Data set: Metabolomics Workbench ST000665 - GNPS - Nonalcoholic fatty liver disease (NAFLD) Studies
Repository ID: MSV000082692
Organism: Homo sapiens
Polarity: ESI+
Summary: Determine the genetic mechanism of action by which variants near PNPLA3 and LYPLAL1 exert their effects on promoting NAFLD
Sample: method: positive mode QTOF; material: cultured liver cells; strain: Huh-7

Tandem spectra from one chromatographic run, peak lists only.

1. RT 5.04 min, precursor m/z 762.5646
762.5624 (1000)
184.0733 (167)
744.5478 (153)
573.4863 (118)
603.5223 (82)
621.4915 (33)
704.5070 (16)
760.1132 (16)
621.5406 (15)
602.5159 (15)

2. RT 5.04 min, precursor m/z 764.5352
339.2897 (1000)
311.2589 (931)
623.5038 (462)
747.5158 (381)
184.0727 (113)
729.5107 (111)
337.2726 (106)
575.5023 (85)
313.2749 (83)
721.4733 (34)

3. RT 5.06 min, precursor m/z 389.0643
195.0358 (1000)
116.9679 (286)
371.0552 (193)
389.0662 (50)
134.9779 (46)
152.9881 (19)
329.0076 (13)

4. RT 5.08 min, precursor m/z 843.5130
843.5185 (1000)
505.2332 (233)
459.2540 (92)
184.0733 (78)
339.2909 (41)
825.5934 (40)
407.2581 (31)
385.2743 (21)
785.5726 (11)
807.5846 (8)

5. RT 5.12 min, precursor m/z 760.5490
742.5380 (1000)
601.5195 (731)
184.0735 (440)
702.5065 (127)
619.5219 (61)
758.1531 (13)
619.4776 (12)
599.5862 (11)
339.2950 (10)

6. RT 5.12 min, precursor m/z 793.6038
793.6021 (1000)
184.0727 (112)
775.6009 (32)
791.0449 (20)
716.5301 (20)
340.2877 (18)
634.5084 (18)
775.5565 (15)
776.5477 (13)
195.0369 (11)

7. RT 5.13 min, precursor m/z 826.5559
808.5862 (1000)
184.0732 (285)
549.4877 (95)
327.2898 (86)
809.5291 (64)
385.2736 (59)
337.2751 (28)
339.2890 (22)
375.2928 (21)
325.2715 (15)

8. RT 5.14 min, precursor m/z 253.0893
195.0361 (1000)
116.9683 (693)
59.0627 (394)
253.0895 (87)
134.9787 (55)
114.9533 (29)
152.9892 (28)
88.9373 (27)

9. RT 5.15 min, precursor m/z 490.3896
100.1137 (1000)
149.0208 (87)
139.0708 (28)

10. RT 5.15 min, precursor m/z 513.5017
513.5032 (1000)
59.0626 (236)
455.4483 (80)
213.1134 (44)
195.0348 (42)
455.4698 (32)
198.1981 (32)
60.0575 (17)
60.0662 (17)
319.1682 (13)

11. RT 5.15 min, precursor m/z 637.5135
637.5139 (1000)
59.0624 (159)
184.0743 (106)
195.0366 (57)
185.0745 (49)
254.2566 (20)

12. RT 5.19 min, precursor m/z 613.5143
613.5148 (1000)
195.0361 (274)
59.0621 (166)
488.0583 (69)
314.2748 (48)
578.4756 (47)
596.4829 (43)
560.4876 (37)
339.2822 (36)
495.2198 (35)

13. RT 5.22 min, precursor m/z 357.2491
357.2520 (1000)
162.9485 (485)
348.2416 (331)
236.2391 (107)
264.2746 (81)
348.2651 (75)
340.3549 (64)
163.1181 (64)
104.1077 (56)
240.0343 (46)

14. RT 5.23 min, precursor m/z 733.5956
675.5437 (1000)
184.0733 (405)
592.5014 (28)
574.4951 (11)

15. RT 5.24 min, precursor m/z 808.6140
623.5040 (1000)
750.5649 (675)
790.5322 (531)
649.5159 (389)
184.0728 (201)
749.4772 (111)
625.4767 (64)
667.5300 (55)
496.3320 (24)
749.5807 (21)

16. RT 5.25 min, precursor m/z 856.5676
856.5800 (1000)
798.5613 (646)
780.5533 (165)
184.0731 (85)
796.4698 (34)
735.4313 (26)
797.5775 (23)
838.5731 (22)
697.5223 (21)
796.5035 (18)

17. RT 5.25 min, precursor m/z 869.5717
675.5442 (1000)
869.5721 (241)
184.0736 (230)
697.5226 (11)

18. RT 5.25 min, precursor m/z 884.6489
808.5828 (1000)
826.5905 (617)
884.6479 (248)
690.5096 (190)
184.0736 (177)
825.5670 (19)
697.5339 (12)
824.4501 (12)
675.5578 (11)
866.5668 (11)

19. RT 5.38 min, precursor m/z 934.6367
934.6376 (1000)
749.4267 (210)
693.3591 (143)
527.3005 (120)
637.2961 (101)
731.4197 (99)
581.2418 (65)
471.2373 (61)
415.1770 (54)
805.4874 (54)

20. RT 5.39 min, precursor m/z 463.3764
445.3757 (1000)
399.3564 (792)
177.0944 (621)
195.0322 (553)
445.3520 (392)
256.9840 (357)
403.3508 (348)
427.3660 (205)
417.3688 (177)
445.4100 (157)

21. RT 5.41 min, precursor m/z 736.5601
678.5056 (1000)
595.4713 (342)
184.0732 (243)
311.2565 (32)
340.2948 (18)
551.4992 (14)
341.2974 (12)
339.2903 (10)

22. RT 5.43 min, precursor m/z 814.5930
814.5881 (1000)
796.5831 (396)
184.0733 (164)
625.5190 (154)
339.2893 (32)
797.5320 (28)
756.5502 (28)
629.5422 (25)
361.2741 (15)
655.5392 (10)

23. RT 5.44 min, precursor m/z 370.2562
370.2605 (1000)
162.9473 (346)
361.2541 (279)
262.2548 (230)
222.0216 (73)
118.9189 (49)
240.0249 (47)
136.9314 (44)
180.9581 (41)
118.9328 (33)

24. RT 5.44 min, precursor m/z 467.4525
467.4543 (1000)
268.2630 (279)
296.2988 (219)
226.2169 (199)
356.9796 (158)
198.1917 (157)
240.2324 (130)
225.2319 (124)
295.3119 (112)
195.0354 (78)

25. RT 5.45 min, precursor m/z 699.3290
640.4645 (1000)
516.4739 (404)
494.4921 (85)
184.0717 (63)
678.5019 (48)
146.9801 (29)
558.4606 (27)
679.5069 (22)

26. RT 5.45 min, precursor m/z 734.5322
734.5369 (1000)
549.4854 (339)
339.2904 (325)
184.0738 (87)
575.5024 (68)
480.3087 (31)
593.5187 (25)
676.5476 (19)
311.2579 (18)
313.2705 (15)

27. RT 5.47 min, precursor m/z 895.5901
701.5575 (1000)
184.0729 (202)
723.5495 (15)
283.0190 (12)
683.5406 (11)

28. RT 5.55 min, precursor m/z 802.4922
184.0739 (1000)
784.5847 (864)
802.4807 (352)
643.5281 (74)
742.4698 (66)
613.5209 (36)
744.5427 (35)
743.4568 (33)
185.0771 (29)

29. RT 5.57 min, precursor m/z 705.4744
184.0735 (1000)
185.0764 (303)
703.2558 (53)
124.9999 (40)
86.0977 (21)
689.5567 (11)

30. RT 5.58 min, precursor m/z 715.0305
715.0355 (1000)
184.0738 (786)
705.5265 (703)
704.5103 (647)
185.0764 (366)
708.5350 (304)
573.4789 (288)
706.5134 (207)
706.5403 (180)
655.4522 (180)
